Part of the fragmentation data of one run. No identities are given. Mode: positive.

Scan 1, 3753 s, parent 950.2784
    931.8710 100
    932.9015 69
    578.6385 59
    810.8304 49
    577.6608 27
    914.0898 26
    862.8101 24
    890.8044 21
    868.9531 21
    892.6700 19
    608.6713 16
    890.0222 15
    616.6622 15
    579.5463 15
    493.4405 14
    933.8055 13
    817.8474 13
    589.8323 13
    617.5303 12
    633.4570 12
    888.3168 11
    909.6769 11

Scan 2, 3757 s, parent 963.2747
    602.5335 100
    945.8866 48
    603.5939 36
    944.7656 32
    903.3376 5
    927.8121 5
    522.6661 5
    900.8092 4
    809.7000 4
    817.7041 4
    878.8485 3
    881.7144 3
    847.5453 3
    904.6686 3
    868.8625 3
    341.4122 3
    904.0184 2
    926.9705 2
    363.1966 2
    931.4893 2
    811.9308 2

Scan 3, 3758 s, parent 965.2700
    947.8429 100
    946.9498 92
    603.6364 70
    871.7219 38
    905.1036 36
    604.5475 34
    906.7882 30
    948.8253 28
    929.0852 25
    905.8668 21
    922.0289 20
    602.5499 19
    684.1270 18
    803.6840 17
    933.8477 17
    819.7795 15
    568.6624 15
    605.6130 14
    311.1927 14
    860.2145 14
    903.8354 14
    866.9607 12

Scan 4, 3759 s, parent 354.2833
    103.0687 100
    175.0873 71
    337.2653 32
    267.0386 3

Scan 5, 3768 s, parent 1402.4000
    774.8517 100
    1197.0637 95
    536.5963 73
    1343.7345 70
    946.0253 57
    1372.6462 51
    770.7160 43
    1384.4574 22
    756.9205 20

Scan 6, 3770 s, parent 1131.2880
    371.0889 100
    355.0621 85
    445.1125 75
    429.1551 55
    447.1613 49
    446.1414 48
    373.1660 43
    341.0042 42
    357.1140 37
    372.1064 37
    356.1016 36
    431.1480 32
    266.9695 31
    281.0882 29
    430.2090 29
    342.0555 26
    505.1923 21
    503.1660 20
    519.0918 19
    282.1833 18
    327.1821 17
    324.9727 15

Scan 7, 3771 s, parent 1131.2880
    371.1021 100
    445.1221 86
    355.0978 68
    341.1146 59
    429.1462 49
    356.1006 46
    446.1925 46
    430.1218 45
    372.0847 39
    281.0674 38
    266.9895 32
    342.1089 21
    519.2939 16
    504.1728 16
    1029.6664 15
    1085.9141 13
    503.1671 13
    282.1349 12
    325.0931 12
    327.1284 10
    520.2137 8
    250.9732 8

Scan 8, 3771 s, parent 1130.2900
    355.0648 100
    445.1018 95
    371.1135 90
    429.1174 75
    341.0048 58
    1028.6167 29
    266.9602 24
    519.2589 24
    281.0176 23
    1084.6691 20
    503.1278 19
    325.0361 17
    250.9649 12
    1085.7847 7
    1029.6815 6
    326.9502 5
    358.9354 5
    593.2673 4
    972.6248 4
    1112.0657 4
    355.9037 3
    415.1141 3

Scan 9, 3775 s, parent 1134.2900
    357.0491 100
    355.0507 94
    373.0795 80
    447.1415 76
    371.0443 73
    356.0281 65
    431.1508 64
    446.1263 55
    342.9619 50
    445.0879 44
    341.0920 42
    429.1034 37
    448.1049 37
    372.0285 36
    430.0569 34
    266.9701 34
    342.0398 32
    374.1293 31
    281.0114 27
    505.1419 26
    358.0948 25
    521.1910 24

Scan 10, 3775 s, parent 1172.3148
    1156.1665 100
    1114.9062 97
    1016.1042 91
    1129.7404 90
    806.2880 83
    1138.1936 66
    941.0349 63
    689.4557 62
    1062.7100 57
    1055.9763 57
    746.8672 54
    786.7108 52
    1113.8439 51
    1155.2872 50
    1129.1008 49
    1110.2424 49
    1127.1573 48
    856.0992 47
    813.4982 44
    771.6305 42
    625.3912 41
    416.1870 40

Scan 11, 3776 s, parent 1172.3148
    1127.0643 100
    1154.1904 77
    1128.0265 70
    1155.2264 50
    835.8115 43
    1112.6976 43
    1126.4136 42
    1136.4750 42
    1064.9562 35
    852.8632 33
    943.3862 32
    1087.8732 31
    953.0234 31
    627.7771 30
    1109.7511 30
    1138.1643 29
    777.7041 29
    915.7793 28
    1137.1722 27
    829.6904 25
    689.3732 23
    955.8906 23

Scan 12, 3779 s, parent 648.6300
    100.1116 100
    630.6180 97
    262.2516 94
    264.2662 75
    111.1165 65
    95.0854 54
    280.2624 52
    109.1011 51
    265.2727 48
    97.1009 46
    123.1161 42
    151.1478 39
    274.3234 38
    292.2926 38
    643.1259 37
    587.6646 35
    211.9763 35
    275.8393 33
    107.0043 33
    378.1340 32
    507.0439 32
    211.2143 32

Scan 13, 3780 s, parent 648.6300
    630.6578 100
    593.4132 12
    603.7123 7
    631.6433 7
    592.4570 5
    612.6717 5
    618.7753 3
    588.6690 3
    590.4911 2
    589.3895 2

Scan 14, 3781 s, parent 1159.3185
    355.0821 100
    1140.9490 98
    341.0617 53
    356.0985 39
    445.1531 36
    371.1423 33
    266.9838 31
    372.1700 30
    1099.6884 28
    429.1081 27
    430.0742 25
    342.0728 22
    887.1222 22
    997.8370 22
    902.6970 17
    1096.2865 17
    901.6281 16
    415.2114 16
    810.3859 16
    1142.4762 16
    446.4931 15
    854.9811 15

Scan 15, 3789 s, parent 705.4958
    579.3566 100
    453.2166 77
    705.4965 65
    327.0765 34
    184.0721 7

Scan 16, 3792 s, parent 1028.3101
    237.0776 100
    238.0780 26
    239.0739 15
    163.0589 7
    311.0947 7
    223.0616 5
    313.0883 3
    507.2936 2
    125.8297 2

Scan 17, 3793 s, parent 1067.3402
    1012.6677 100
    1050.8083 91
    900.4702 47
    1049.9120 43
    760.7406 39
    1011.7059 37
    1035.8636 34
    1010.2611 32
    1008.2944 30
    810.7599 27
    993.8715 26
    983.7719 25
    1008.9144 24
    816.2671 23
    427.2629 22
    1038.3263 21
    703.5255 20
    856.1705 19
    952.8250 19
    967.6849 18
    489.3522 17
    835.9131 17

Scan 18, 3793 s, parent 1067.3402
    1011.7926 100
    1049.0587 100
    759.8395 50
    955.6151 48
    1050.0481 40
    758.6550 34
    756.9633 32
    1031.3926 28
    836.8340 26
    1013.1697 26
    785.7881 25
    757.5665 24
    1006.0659 23
    402.2462 22
    1032.0895 22
    922.8187 16
    920.9048 16
    1007.3025 16
    786.6716 16
    746.8895 16
    1007.9662 15
    1014.3600 15

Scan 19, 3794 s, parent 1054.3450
    978.3976 100
    1037.0020 29
    402.1597 16
    1037.9546 15
    1022.9701 14
    838.7188 12
    869.7986 12
    809.5190 12
    773.6337 11
    282.0694 11
    855.7822 10
    356.1976 10
    976.9944 10
    428.2809 9
    355.2646 8
    979.1937 8
    995.0762 8
    899.0190 8
    850.9104 8
    926.8273 7
    429.2800 7
    281.0983 7

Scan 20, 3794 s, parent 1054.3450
    977.3552 100
    1035.9393 51
    1037.0400 28
    995.8517 17
    355.1099 17
    993.1122 16
    978.3022 14
    784.8381 14
    994.0244 13
    1010.0123 13
    503.2148 13
    994.9299 13
    281.0981 13
    937.9993 11
    1037.8767 11
    773.5703 10
    402.2928 9
    237.0954 9
    823.8405 9
    755.3538 8
    768.7603 8
    772.5460 8

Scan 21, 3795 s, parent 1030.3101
    237.0779 100
    238.0784 56
    239.0746 39
    312.1012 6
    225.0404 5
    313.0959 4
    311.0908 4
    447.3450 4
    981.6697 4
    985.1635 4
    784.3489 4
    184.9232 4
    773.0488 3
    256.9163 3
    326.6741 3
    543.9945 3
    245.9951 3
    420.9993 3
    313.9042 3
    415.4305 3
    342.2663 3
    545.7427 3

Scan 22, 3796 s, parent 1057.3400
    651.6547 100
    980.2993 65
    649.6400 25
    1040.0461 17
    652.5690 14
    996.9371 13
    1039.0927 10
    805.6184 6
    971.8140 5
    836.7129 5
    589.3946 5
    426.3588 5
    811.7474 5
    609.6449 4
    983.8262 4
    832.2268 4
    1021.0706 4
    648.9947 4
    282.1159 4
    758.1710 4
    357.1071 4
    720.3684 4

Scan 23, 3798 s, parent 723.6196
    599.5563 100
    705.7002 55
    625.5862 49
    706.5925 27
    678.5967 18
    664.6289 18
    667.5662 17
    663.5450 17
    660.7655 13
    665.6316 12
    184.0956 12
    691.6483 11
    642.5854 8
    577.6034 7
    535.2728 7
    677.6541 6
    659.8141 6
    603.5260 6
    311.2261 5
    680.5847 5
    461.5316 5
    439.3361 5

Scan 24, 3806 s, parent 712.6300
    426.4709 100
    425.4200 84
    694.6791 52
    597.6240 28
    667.6227 21
    695.6592 20
    457.4428 16
    579.6639 16
    625.6211 14
    412.4456 14
    431.3788 13
    433.4764 12
    566.7651 12
    588.6665 12
    413.4079 11
    439.4135 11
    411.4302 11
    578.6183 11
    607.6309 10
    438.4284 10
    575.5912 8
    614.6127 8

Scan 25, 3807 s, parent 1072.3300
    1054.0587 100
    340.9735 100
    355.1156 99
    356.1262 93
    429.1738 81
    521.2863 71
    371.3000 70
    1011.9952 68
    956.8680 65
    431.1228 56
    1054.9875 53
    343.1909 52
    445.0476 51
    373.0405 47
    1011.3096 47
    267.1075 46
    1037.2819 44
    1027.9839 42
    357.1378 42
    970.9187 40
    1012.6199 38
    1014.2845 37

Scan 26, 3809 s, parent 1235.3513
    1217.9924 100
    1178.9434 80
    1179.6627 77
    1186.3634 61
    430.1019 60
    1133.1637 57
    910.0647 46
    429.2290 43
    777.7637 35
    606.3284 34
    773.4727 34
    1121.6185 32
    632.8999 31
    787.8925 30
    743.7185 30
    796.5643 30
    1073.8970 28
    1178.0964 26
    837.7206 26
    1099.6646 25
    908.4806 25
    783.8119 24

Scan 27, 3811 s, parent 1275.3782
    968.6909 100
    1258.3667 93
    1240.2158 55
    984.7665 45
    1201.9492 44
    820.9559 43
    969.8029 43
    802.6184 36
    840.6227 35
    1203.0745 35
    929.5433 34
    1223.2194 33
    907.9427 30
    850.0907 29
    855.9736 28
    1130.0388 28
    1096.8762 26
    1002.1437 24
    1152.2434 24
    1124.4088 23
    908.7397 23
    796.7297 22

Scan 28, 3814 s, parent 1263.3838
    355.1728 100
    429.1780 73
    430.1513 41
    1186.4224 41
    1200.5782 36
    356.2766 35
    504.2816 25
    946.8354 21
    1185.5853 15
    520.1983 14
    371.1121 13
    446.1321 12
    281.1080 10
    445.1237 10
    651.1564 10
    971.8496 9
    1010.0819 9
    1246.1030 8
    430.8475 8
    415.1927 7
    751.6932 7
    1175.1582 6

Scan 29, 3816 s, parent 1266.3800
    431.1688 100
    1189.4047 96
    505.2361 70
    429.1219 67
    432.2397 57
    1203.7544 55
    357.1329 53
    355.2107 48
    341.9547 47
    504.1623 40
    506.2177 39
    1222.0747 28
    1232.1852 28
    356.1942 27
    430.3453 26
    281.1777 25
    343.0463 21
    269.0538 21
    282.1265 19
    503.1829 17
    771.6311 16
    358.2203 16

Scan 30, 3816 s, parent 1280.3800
    1280.3656 100
    1181.4601 45
    1164.0746 25
    643.7286 23
    1090.0795 19
    522.4648 17
    599.5496 15
    591.2610 15
    1008.1656 12
    1246.3341 10
    1065.0649 10
    1262.1575 5
    900.9664 5

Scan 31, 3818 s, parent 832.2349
    355.0681 100
    299.0604 47
    221.0832 43
    281.0498 37
    149.0441 36
    285.0082 31
    359.0269 28
    239.0937 22
    415.0346 21
    225.0417 20
    341.0162 18
    344.9746 11
    400.9828 10
    184.0722 10
    167.0545 8
    418.9934 6
    266.9976 5
    429.0864 5
    326.9640 4
    147.0649 3
    207.0311 2

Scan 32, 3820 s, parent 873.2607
    813.7095 100
    687.6993 54
    599.5710 49
    854.8514 48
    814.7253 46
    829.7340 24
    855.7552 24
    184.0446 20
    812.7588 17
    830.7609 14
    689.6354 13
    731.7373 13
    732.6971 12
    617.4664 11
    688.6505 10
    827.8518 9
    815.9138 8
    811.8679 8
    836.9928 8
    837.8115 7
    774.6622 6
    577.6210 6

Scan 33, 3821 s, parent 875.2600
    733.7271 100
    831.7152 91
    832.6245 57
    734.7791 54
    751.7308 11
    601.6481 6
    815.6875 5
    856.8882 5
    858.0299 5
    600.6399 4
    813.0116 3
    839.9050 3
    841.4949 2
    713.5535 2
    184.0418 2
    816.8787 2
    575.6541 2
    421.5000 2
    570.2925 2

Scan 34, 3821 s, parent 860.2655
    207.9966 100
    184.0720 65
    120.9655 27
    677.5434 18
    675.5327 14
    146.9804 12
    653.5366 11
    748.2421 9
    355.0676 9
    674.5043 9
    719.6094 9
    247.8501 8
    490.5013 7
    856.1335 7
    335.8946 7
    143.1378 6
    354.2299 6
    148.0923 6
    639.5804 6
    172.1400 6
    566.9137 6
    240.2351 6

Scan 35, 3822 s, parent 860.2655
    801.5981 100
    675.6438 73
    674.6888 68
    803.3938 63
    773.5330 60
    804.3302 59
    772.6106 54
    841.7889 49
    842.7843 45
    800.5771 37
    653.7201 34
    207.8996 27
    816.6312 24
    709.3188 21
    355.1051 20
    817.7181 19
    799.6021 17
    652.6237 17
    677.6250 12
    577.2988 12
    719.7583 11
    603.5027 10

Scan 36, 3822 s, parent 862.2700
    802.7208 100
    803.6403 82
    677.6924 38
    775.6587 30
    844.8728 21
    679.6797 18
    207.8753 15
    843.8069 14
    655.6269 13
    764.4829 12
    355.1697 11
    774.4944 8
    357.1094 8
    184.0771 8
    676.6283 7
    588.6504 7
    563.5883 7
    605.6936 6
    798.9023 5
    678.6672 5
    547.5430 5
    816.6406 5

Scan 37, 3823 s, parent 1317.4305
    1296.0826 100
    1299.1775 58
    1300.5962 54
    1257.3988 54
    1242.2185 51
    1148.0032 50
    833.1969 36
    894.3141 31
    1151.4790 25
    828.9116 24
    1213.3326 23
    915.7238 22
    1107.6871 20
    836.6842 20
    1242.9913 20
    1282.4127 19
    626.4008 19
    1159.1857 19
    746.7631 19
    1145.3406 19
    1027.0714 18
    1073.2268 18

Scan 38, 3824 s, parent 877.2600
    735.7036 100
    736.6877 76
    833.5736 47
    859.8116 19
    834.6584 14
    818.7113 12
    603.5994 11
    753.6597 11
    858.8982 9
    602.6815 7
    547.6445 6
    577.5112 6
    841.8103 5
    184.0656 5
    575.6086 5
    817.7736 5
    595.5669 5
    813.8805 5
    737.6091 4
    734.9376 4
    831.7637 4
    605.5587 3

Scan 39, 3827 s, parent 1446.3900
    873.6096 100
    847.6160 80
    844.6160 68
    823.7014 60
    848.6694 57
    601.8154 51
    869.7374 41
    1398.2301 41
    871.7461 40
    599.6121 39
    763.8916 38
    1126.1775 37
    872.5498 36
    1350.2970 30
    870.6312 27
    1024.6807 22
    897.5292 20
    1386.6180 18
    573.4636 16
    825.5557 14
    1416.7324 11

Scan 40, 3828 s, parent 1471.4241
    873.5580 100
    599.5878 29
    855.3503 16
    1415.3483 10
    1212.3461 9
    431.2796 9
    881.4885 9
    601.6959 6
    1356.3938 5
    899.3718 5
    895.8448 4
    871.6533 3
    1057.1902 3

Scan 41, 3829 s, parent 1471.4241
    897.5385 100
    895.5691 72
    896.7433 45
    898.6165 37
    848.6462 35
    905.5610 35
    817.6022 34
    873.4506 34
    923.7849 33
    716.4553 27
    869.6450 25
    1407.3008 24
    1111.9016 22
    871.5896 21
    936.6334 21
    1193.5013 19
    854.6306 18
    735.6841 17
    576.6323 16
    325.0070 12
    870.6929 12
    852.6270 12

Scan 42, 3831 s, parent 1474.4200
    873.5001 100
    875.5293 80
    599.5847 26
    601.6292 26
    899.6257 6
    874.3174 4
    1209.9124 4
    573.4891 3
    900.4449 3
    600.5897 2

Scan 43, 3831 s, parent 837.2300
    777.6736 100
    778.6536 65
    357.0534 30
    358.0394 21
    356.0408 15
    359.0488 14
    355.0536 13
    651.5948 12
    652.7050 11
    776.6807 8
    282.9738 6
    653.6626 5
    360.0435 5
    506.1359 5
    281.9831 5
    431.1295 4
    281.0340 4
    432.1158 4
    820.0536 4
    505.1207 4
    507.0825 4
    654.7191 4

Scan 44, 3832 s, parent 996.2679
    237.0460 100
    355.0718 15
    311.0560 14
    371.1672 10
    429.1125 10
    607.1715 8
    445.1203 7
    341.0905 6
    459.2045 6
    503.2017 6
    681.2340 5
    385.1593 5
    280.9994 5
    519.1175 4
    533.2103 4
    207.0515 4
    266.9282 3
    978.1160 3
    964.3717 2
    237.7468 2

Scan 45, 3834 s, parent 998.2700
    237.0363 100
    238.0078 34
    239.0474 22
    311.0690 12
    835.8011 9
    355.1305 9
    609.2284 8
    836.7725 8
    312.1604 8
    372.1710 7
    281.0343 7
    385.1440 7
    373.0794 7
    341.0492 7
    447.1999 7
    431.1581 7
    429.1347 6
    207.1264 6
    356.0436 6
    607.3361 6
    535.2430 6
    313.1400 6

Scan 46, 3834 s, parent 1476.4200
    876.5811 100
    875.5520 80
    874.5455 56
    873.5087 52
    877.6431 47
    601.7131 29
    599.6406 28
    602.5731 27
    603.5249 26
    600.7463 21
    857.6532 12
    554.3556 12
    1404.4246 11
    858.6069 9
    855.9210 8
    861.6105 8
    576.6062 7
    850.4526 7
    900.6565 6
    1290.2310 5
    1389.1526 5
    1195.8928 4

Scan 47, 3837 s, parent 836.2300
    652.5970 100
    653.6012 38
    776.5883 33
    357.0661 17
    146.9811 16
    777.5930 14
    149.0442 9
    184.0721 8
    355.0679 8
    221.0831 7
    356.0692 7
    299.0605 6
    358.0660 6
    301.0572 5
    281.0501 5
    283.0473 5
    223.0796 5
    285.0083 4
    287.0055 4
    225.0422 4
    207.9968 4
    359.0626 4

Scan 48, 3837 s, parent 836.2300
    776.6582 100
    777.6560 53
    357.0963 15
    651.5969 13
    356.0950 8
    358.0744 7
    355.1356 7
    652.6143 5
    359.0470 5
    281.0232 3
    283.0582 3
    653.6512 3
    505.1463 2
    282.1281 2

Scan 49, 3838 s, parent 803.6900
    183.9862 100
    785.7367 27
    662.6675 25
    184.9800 23
    759.5155 10
    760.5699 9
    784.7416 9
    747.3053 9
    185.9561 8
    748.3458 4
    661.6167 4
    679.6306 3
    547.5736 2

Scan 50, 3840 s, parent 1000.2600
    237.0777 100
    239.0745 37
    238.0780 33
    223.0610 11
    224.0624 8
    900.4330 7
    748.8293 7
    310.0723 7
    738.3969 6
    897.0566 6
    898.6763 6
    293.3347 6
    183.8578 6
    574.9221 6
    253.2674 6
    91.0868 6
    132.8314 6
    857.4465 5
    121.8414 5

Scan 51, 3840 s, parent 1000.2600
    237.0284 100
    239.0731 60
    838.7803 45
    237.9937 33
    982.9255 27
    837.7294 26
    240.0608 17
    982.0571 15
    968.2749 15
    313.0446 13
    447.2604 13
    312.1378 10
    914.6519 10
    941.9058 9
    915.7731 8
    311.0475 8
    386.0842 8
    608.2806 8
    357.1616 7
    314.0989 7
    355.0999 7
    374.1932 7

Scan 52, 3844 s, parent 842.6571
    183.9594 100
    657.6171 30
    757.5946 12
    824.7991 9
    783.6196 6
    782.4911 6
    784.6454 5
    823.9316 5
    701.6976 3
    656.6198 3
    585.4297 3
    586.4539 2

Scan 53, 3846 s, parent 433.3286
    289.0428 100
    275.0396 100
    126.9946 66
    141.0635 59
    320.8940 46
    322.8919 34
    293.1142 28
    307.1463 27
    415.4186 21
    148.9578 15
    99.1073 12
    416.4196 11
    345.0674 8
    210.9100 6
    318.9193 5
    373.2255 5
    208.9898 4
    414.3856 4
    424.7307 4
    375.1989 3
    322.0203 3
    370.3398 3

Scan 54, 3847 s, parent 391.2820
    279.1061 100
    148.9761 93
    113.0334 32
    166.9553 24
    261.0537 21
    71.1050 12
    373.3074 9
    331.3055 2
    279.8813 2

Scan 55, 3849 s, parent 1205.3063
    355.2060 100
    447.2305 56
    428.8173 33
    445.1510 30
    519.2426 27
    1188.6650 27
    371.1567 25
    520.1995 23
    1109.2607 22
    990.5907 20
    942.0325 19
    908.0446 17
    282.0218 16
    967.3900 15
    665.6744 14
    931.6802 14
    1121.0228 14
    1145.9608 14
    1146.8243 13
    952.8153 13
    341.0597 13
    786.1072 12

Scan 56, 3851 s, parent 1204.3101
    371.1473 100
    429.1143 91
    444.9761 88
    355.1410 84
    519.3259 48
    325.0843 28
    1145.0984 27
    1186.4989 27
    669.6906 26
    892.6687 24
    776.6162 23
    447.1085 21
    1023.2021 19
    431.1743 19
    1096.8729 19
    728.5845 17
    847.5874 17
    1087.3982 13
    1058.7699 13
    891.9070 10
    809.9174 10
    636.5914 8

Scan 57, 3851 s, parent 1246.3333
    1229.3635 100
    826.7554 100
    1202.2078 77
    823.7131 76
    1203.3297 70
    1027.9458 58
    1204.0441 51
    1231.6088 45
    1169.2032 43
    631.7595 39
    1159.0211 36
    539.5952 31
    1107.1138 30
    1175.3529 28
    581.6260 24
    942.8066 23
    960.8850 21
    1188.2480 19
    1058.1448 19
    719.5579 18
    961.9399 16
    634.4832 11

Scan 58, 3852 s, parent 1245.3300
    1227.1016 100
    1157.2742 45
    784.8396 44
    1028.0466 40
    1185.4131 36
    1228.2001 36
    895.1533 32
    751.6926 30
    1088.0962 29
    1122.3212 26
    1095.6404 25
    874.8187 23
    1223.4955 22
    1209.0432 22
    1087.1783 21
    843.4182 20
    466.4675 20
    634.5748 20
    945.0642 19
    1213.7448 19
    1169.5038 18
    1036.8297 17

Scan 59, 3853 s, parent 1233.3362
    1215.1486 100
    355.1611 43
    445.0685 37
    754.6970 36
    372.0717 36
    341.9564 33
    767.1139 33
    1034.7133 33
    1083.4803 30
    1159.0544 30
    842.8091 29
    1172.5902 29
    1215.9775 27
    370.1753 27
    1058.9053 25
    1186.4294 25
    281.9546 24
    1032.2579 24
    865.5189 24
    1184.2205 24
    832.7529 24
    1019.9738 23

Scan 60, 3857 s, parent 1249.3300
    1214.2278 100
    866.3981 82
    1047.6458 76
    1230.8402 69
    401.2610 67
    1094.5088 60
    1162.9744 56
    1231.6042 55
    824.8396 48
    943.0740 44
    1163.9518 43
    957.6672 43
    732.8801 43
    856.6443 42
    783.2155 42
    517.5735 41
    993.8289 40
    879.8669 40
    1175.2633 39
    1189.0537 39
    842.4648 37
    1205.0193 37

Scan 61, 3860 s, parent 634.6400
    265.2706 100
    264.2673 83
    266.2739 28
    283.2810 24
    282.2778 21
    253.2706 12
    252.2672 10
    284.2839 7
    616.6306 7
    268.2985 7
    634.6393 5
    254.2743 4
    369.3897 3
    615.6227 3
    95.0851 2

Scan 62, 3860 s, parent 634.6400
    615.7029 100
    616.6608 77
    265.2793 62
    264.2832 57
    603.7364 14
    266.3054 13
    604.7095 12
    283.2957 8
    282.3017 8
    369.4286 6
    617.3181 5
    368.4226 3
    268.3270 2

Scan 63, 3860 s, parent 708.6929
    551.3250 100
    607.3872 69
    495.2628 61
    184.0720 19
    663.4483 14
    185.0760 5
    439.2013 4
    186.0771 3
    96.1182 2
    339.2010 2
    341.7773 2

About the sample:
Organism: Mus musculus
MS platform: LTQ Orbitrap Velos
Study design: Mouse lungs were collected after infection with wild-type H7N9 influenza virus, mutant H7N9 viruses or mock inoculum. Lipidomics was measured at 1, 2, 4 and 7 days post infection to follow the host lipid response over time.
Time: 2 days
Method: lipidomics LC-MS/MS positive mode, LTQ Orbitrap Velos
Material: lung
Study: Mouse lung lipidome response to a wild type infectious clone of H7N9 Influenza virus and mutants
